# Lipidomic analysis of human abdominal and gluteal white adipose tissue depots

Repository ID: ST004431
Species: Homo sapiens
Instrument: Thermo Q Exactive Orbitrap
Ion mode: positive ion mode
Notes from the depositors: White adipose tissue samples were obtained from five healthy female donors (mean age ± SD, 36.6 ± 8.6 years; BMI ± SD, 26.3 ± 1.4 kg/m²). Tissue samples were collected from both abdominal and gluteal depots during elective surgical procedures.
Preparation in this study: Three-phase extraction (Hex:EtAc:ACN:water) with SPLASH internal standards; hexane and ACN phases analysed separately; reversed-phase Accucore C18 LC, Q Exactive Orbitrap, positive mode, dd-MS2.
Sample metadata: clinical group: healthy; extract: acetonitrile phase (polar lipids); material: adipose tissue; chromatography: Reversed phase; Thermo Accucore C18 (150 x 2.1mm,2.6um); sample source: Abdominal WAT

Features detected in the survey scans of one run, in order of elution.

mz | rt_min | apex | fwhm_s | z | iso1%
407.2796 | 28.54 | 4.9e4 | 16 | - | -
347.3163 | 28.54 | 4.6e4 | 40 | - | -
565.8199 | 28.59 | 7.2e4 | 572 | - | -
289.2745 | 28.63 | 1.2e5 | 855 | - | -
311.2953 | 28.63 | 5.7e4 | 281 | - | -
687.4445 | 28.63 | 5.6e4 | 21 | - | -
325.2004 | 28.63 | 5.6e4 | 24 | - | -
267.1211 | 28.63 | 5.0e4 | 32 | - | -
270.3163 | 28.68 | 6.8e4 | 512 | - | -
504.3216 | 28.68 | 6.3e4 | 356 | - | -
475.3110 | 28.72 | 9.5e4 | 770 | - | -
480.3697 | 28.72 | 6.2e4 | 24 | - | -
514.8765 | 28.72 | 5.3e4 | 32 | - | -
537.3965 | 28.72 | 5.3e4 | 34 | - | -
342.8695 | 28.76 | 2.3e5 | 572 | - | -
293.1967 | 28.76 | 1.3e5 | 1769 | - | -
675.4161 | 28.76 | 7.0e4 | 175 | - | -
356.3895 | 28.76 | 6.6e4 | 546 | - | -
333.0000 | 28.76 | 5.2e4 | 93 | - | -
281.2118 | 28.76 | 4.7e4 | 21 | - | -
647.3851 | 28.81 | 1.2e5 | 756 | - | -
538.8009 | 28.81 | 1.2e5 | 377 | - | -
372.3202 | 28.85 | 2.2e5 | 786 | - | -
350.3273 | 28.85 | 1.5e5 | 1275 | - | -
367.2467 | 28.85 | 5.3e4 | 37 | - | -
328.0123 | 28.90 | 1.4e5 | 654 | - | -
601.5245 | 28.90 | 5.7e4 | 74 | - | -
329.1601 | 28.90 | 5.7e4 | 173 | - | -
532.3860 | 28.90 | 5.2e4 | 19 | - | -
357.2044 | 28.90 | 5.2e4 | 29 | - | -
613.1846 | 28.90 | 4.9e4 | 21 | - | -
273.1856 | 28.94 | 2.2e5 | 692 | - | -
276.8791 | 28.94 | 6.4e4 | 173 | - | -
464.8955 | 28.94 | 5.5e4 | 45 | - | -
267.2326 | 28.94 | 4.7e4 | 26 | - | -
447.2796 | 28.99 | 3.1e5 | 812 | - | -
277.1290 | 28.99 | 1.6e5 | 865 | - | -
478.1796 | 28.99 | 8.1e4 | 689 | - | -
404.2376 | 28.99 | 4.8e4 | 19 | - | -
551.5044 | 29.03 | 9.4e4 | 475 | - | -
